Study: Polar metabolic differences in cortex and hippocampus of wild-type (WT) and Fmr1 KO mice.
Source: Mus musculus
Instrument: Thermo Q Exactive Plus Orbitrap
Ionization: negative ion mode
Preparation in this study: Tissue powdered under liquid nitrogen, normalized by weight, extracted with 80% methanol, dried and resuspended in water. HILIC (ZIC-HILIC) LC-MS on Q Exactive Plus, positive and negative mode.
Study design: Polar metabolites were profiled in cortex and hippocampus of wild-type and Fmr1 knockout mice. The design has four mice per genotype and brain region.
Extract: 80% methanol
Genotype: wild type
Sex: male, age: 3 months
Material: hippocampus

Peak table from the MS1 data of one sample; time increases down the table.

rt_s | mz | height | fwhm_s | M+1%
119 | 299.223 | 4.5e4 | 16 | -
119 | 391.286 | 4.5e4 | 10 | -
119 | 371.244 | 4.1e4 | 12 | -
120 | 78.705 | 1.4e5 | 9 | -
120 | 303.138 | 8.1e4 | 7 | -
120 | 514.673 | 7.8e4 | 13 | 64
120 | 170.996 | 6.2e4 | 13 | -
120 | 187.133 | 5.9e4 | 6 | -
120 | 243.172 | 4.1e4 | 6 | -
120 | 243.179 | 1.9e5 | 7 | -
120 | 642.550 | 9.0e4 | 4 | -
120 | 642.802 | 6.1e4 | 4 | -
120 | 564.414 | 5.9e4 | 13 | 39
120 | 277.156 | 4.8e4 | 10 | -
120 | 344.537 | 3.8e4 | 7 | -
120 | 667.274 | 3.5e4 | 12 | -
121 | 514.285 | 3.1e5 | 9 | 29
121 | 635.542 | 2.7e5 | 4 | 42
121 | 635.291 | 2.1e5 | 4 | 79
121 | 344.035 | 1.9e5 | 7 | -
121 | 79.819 | 1.4e5 | 6 | -
121 | 378.242 | 1.2e5 | 12 | 17
121 | 134.046 | 9.6e4 | 26 | -
121 | 451.329 | 8.9e4 | 7 | 22
121 | 183.004 | 8.4e4 | 10 | -
121 | 315.023 | 7.5e4 | 7 | -
121 | 346.106 | 6.2e4 | 10 | -
121 | 298.670 | 4.7e4 | 7 | -
121 | 225.007 | 4.3e4 | 7 | -
121 | 334.133 | 4.2e4 | 7 | -
121 | 502.167 | 3.5e4 | 7 | -
122 | 624.535 | 2.2e5 | 4 | -
122 | 301.121 | 1.3e5 | 7 | -
122 | 682.259 | 1.3e5 | 10 | 39
122 | 524.244 | 5.9e4 | 9 | -
122 | 525.665 | 4.7e4 | 13 | 53
122 | 343.213 | 4.1e4 | 16 | -
122 | 573.271 | 2.9e4 | 7 | -
123 | 843.067 | 2.2e5 | 6 | -
123 | 610.289 | 1.7e5 | 4 | -
123 | 624.284 | 1.6e5 | 4 | -
123 | 177.090 | 1.6e5 | 14 | -
123 | 79.781 | 1.4e5 | 7 | -
123 | 238.128 | 1.3e5 | 6 | -
123 | 79.856 | 1.3e5 | 6 | -
123 | 380.257 | 1.2e5 | 9 | -
123 | 159.102 | 1.1e5 | 6 | -
123 | 257.176 | 9.2e4 | 6 | -
123 | 431.229 | 8.7e4 | 6 | -
123 | 227.129 | 8.5e4 | 20 | -
123 | 153.991 | 7.5e4 | 14 | -
123 | 642.300 | 7.5e4 | 4 | -
123 | 145.086 | 7.2e4 | 6 | -
123 | 183.102 | 7.1e4 | 7 | -
123 | 385.224 | 7.0e4 | 7 | -
123 | 638.804 | 5.6e4 | 5 | 85
123 | 322.778 | 4.3e4 | 6 | -
123 | 558.050 | 1.8e5 | 4 | -
123 | 531.260 | 1.7e5 | 4 | -
123 | 637.972 | 1.5e5 | 7 | 110
123 | 607.784 | 1.5e5 | 4 | 110
123 | 608.034 | 1.4e5 | 6 | 73
123 | 531.010 | 1.3e5 | 4 | 95
123 | 558.250 | 1.3e5 | 4 | -
123 | 697.814 | 1.2e5 | 3 | -
123 | 623.194 | 1.2e5 | 7 | -
123 | 338.245 | 1.2e5 | 8 | -
123 | 557.849 | 1.1e5 | 5 | -
123 | 597.027 | 1.1e5 | 4 | -
123 | 228.160 | 1.0e5 | 6 | -
123 | 558.451 | 9.8e4 | 4 | -
123 | 315.181 | 9.2e4 | 4 | -
123 | 617.800 | 8.9e4 | 5 | 101
123 | 620.790 | 8.4e4 | 4 | -
123 | 245.139 | 6.8e4 | 6 | -
123 | 695.317 | 6.7e4 | 5 | 96
123 | 698.065 | 6.6e4 | 5 | -
123 | 436.173 | 6.4e4 | 6 | -
123 | 596.777 | 6.2e4 | 6 | 95
123 | 571.261 | 6.1e4 | 4 | -
123 | 301.166 | 5.9e4 | 5 | -
123 | 229.155 | 5.8e4 | 5 | -
123 | 243.124 | 5.6e4 | 9 | -
123 | 422.157 | 4.7e4 | 7 | -
123 | 325.202 | 4.5e4 | 6 | -
123 | 512.244 | 4.2e4 | 6 | -
123 | 329.197 | 3.8e4 | 7 | -
123 | 332.099 | 3.6e4 | 6 | -
123 | 530.280 | 3.2e4 | 7 | -
124 | 549.848 | 3.3e5 | 4 | -
124 | 814.726 | 3.2e5 | 6 | 150
124 | 239.147 | 2.8e5 | 5 | 48
124 | 687.312 | 2.7e5 | 5 | -
124 | 232.065 | 2.7e5 | 7 | -
124 | 202.108 | 2.6e5 | 6 | -
124 | 550.049 | 2.3e5 | 4 | -
124 | 214.144 | 2.1e5 | 4 | -
124 | 687.061 | 1.9e5 | 4 | 93
124 | 157.086 | 1.6e5 | 14 | -
124 | 188.038 | 1.5e5 | 6 | -
124 | 713.021 | 1.5e5 | 7 | 145
124 | 618.050 | 1.4e5 | 3 | -
124 | 541.045 | 1.3e5 | 3 | -
124 | 271.192 | 1.3e5 | 4 | -
124 | 610.539 | 1.2e5 | 5 | -
124 | 243.160 | 1.2e5 | 5 | -
124 | 628.302 | 1.1e5 | 4 | 50
124 | 724.028 | 1.1e5 | 6 | -
124 | 628.553 | 9.9e4 | 5 | 39
124 | 185.027 | 9.9e4 | 9 | -
124 | 177.055 | 9.7e4 | 6 | -
124 | 152.534 | 9.6e4 | 6 | -
124 | 173.117 | 9.4e4 | 22 | -
124 | 621.041 | 8.8e4 | 4 | -
124 | 624.556 | 8.0e4 | 3 | -
124 | 551.252 | 7.9e4 | 4 | -
124 | 232.139 | 7.7e4 | 6 | -
124 | 618.787 | 7.4e4 | 4 | -
124 | 607.531 | 6.8e4 | 4 | -
124 | 624.304 | 6.7e4 | 4 | -
124 | 541.446 | 6.7e4 | 6 | -
124 | 273.128 | 6.7e4 | 3 | -
124 | 786.950 | 6.5e4 | 7 | -
124 | 694.069 | 6.2e4 | 3 | -
124 | 607.284 | 6.2e4 | 4 | -
124 | 159.084 | 6.0e4 | 10 | -
124 | 695.067 | 5.5e4 | 4 | 90
124 | 218.082 | 5.4e4 | 7 | -
124 | 237.089 | 5.2e4 | 7 | -
124 | 127.075 | 5.1e4 | 45 | -
124 | 279.127 | 5.0e4 | 4 | -
124 | 500.208 | 4.8e4 | 6 | -
124 | 255.100 | 4.7e4 | 6 | -
124 | 287.186 | 4.5e4 | 7 | -
124 | 437.291 | 2.9e5 | 6 | 30
124 | 381.124 | 2.1e5 | 6 | 14
124 | 456.181 | 1.4e5 | 4 | -
124 | 541.245 | 1.2e5 | 5 | -
124 | 432.181 | 1.1e5 | 4 | 17
124 | 261.134 | 1.1e5 | 4 | -
124 | 472.213 | 9.1e4 | 5 | -
124 | 551.002 | 8.1e4 | 3 | -
124 | 676.808 | 7.9e4 | 4 | -
124 | 555.053 | 7.1e4 | 4 | -
124 | 501.666 | 6.1e4 | 10 | -
124 | 309.102 | 6.1e4 | 4 | -
124 | 452.186 | 6.1e4 | 4 | -
124 | 512.207 | 5.3e4 | 4 | -
124 | 474.229 | 4.5e4 | 4 | -
124 | 454.202 | 4.2e4 | 6 | -
124 | 551.219 | 3.9e4 | 4 | -
124 | 493.281 | 3.8e4 | 9 | -
124 | 241.084 | 3.2e4 | 7 | -
124 | 510.192 | 3.1e4 | 6 | -
126 | 78.780 | 2.6e5 | 6 | -
126 | 206.082 | 1.7e5 | 9 | -
126 | 460.176 | 9.6e4 | 5 | 33
126 | 555.655 | 7.6e4 | 4 | -
126 | 220.147 | 4.9e4 | 4 | -
126 | 273.092 | 4.8e4 | 9 | -
126 | 516.202 | 4.3e4 | 6 | -
126 | 476.208 | 4.2e4 | 7 | -
126 | 458.161 | 4.0e4 | 4 | -
126 | 474.192 | 3.4e4 | 6 | -
126 | 449.187 | 3.2e4 | 9 | -
126 | 570.169 | 3.6e4 | 7 | 56
127 | 728.153 | 1.5e5 | 10 | 28
127 | 903.464 | 4.9e4 | 51 | -
127 | 434.197 | 4.3e4 | 6 | -
127 | 113.060 | 3.9e4 | 13 | -
127 | 277.123 | 3.7e4 | 10 | -
129 | 835.534 | 7.6e4 | 23 | -
129 | 172.097 | 5.2e4 | 28 | -
130 | 200.173 | 3.3e4 | 54 | -
131 | 229.941 | 1.1e5 | 13 | -
131 | 807.550 | 5.7e4 | 20 | -
131 | 184.097 | 5.5e4 | 19 | -
131 | 96.968 | 3.9e4 | 26 | -
131 | 930.988 | 3.8e4 | 6 | -
131 | 125.060 | 3.1e4 | 17 | -
133 | 135.044 | 5.4e4 | 34 | -
133 | 823.545 | 4.3e4 | 25 | -
133 | 124.039 | 3.4e4 | 19 | -
133 | 125.096 | 3.0e4 | 19 | -
134 | 199.006 | 5.4e4 | 20 | -
134 | 196.062 | 4.4e4 | 6 | -
134 | 89.013 | 4.1e4 | 17 | -
134 | 760.515 | 4.0e4 | 28 | -
134 | 201.113 | 3.7e4 | 22 | -
134 | 118.903 | 3.4e4 | 17 | -
136 | 149.023 | 3.7e4 | 22 | -
137 | 215.959 | 8.8e4 | 20 | -
137 | 220.064 | 8.3e4 | 22 | -
137 | 928.471 | 6.6e4 | 45 | 63
137 | 938.988 | 3.0e4 | 12 | -
139 | 78.707 | 5.6e4 | 17 | -
139 | 159.102 | 5.4e4 | 23 | -
139 | 155.070 | 3.7e4 | 20 | -
139 | 225.160 | 3.3e4 | 26 | -
140 | 91.029 | 2.8e5 | 7 | -
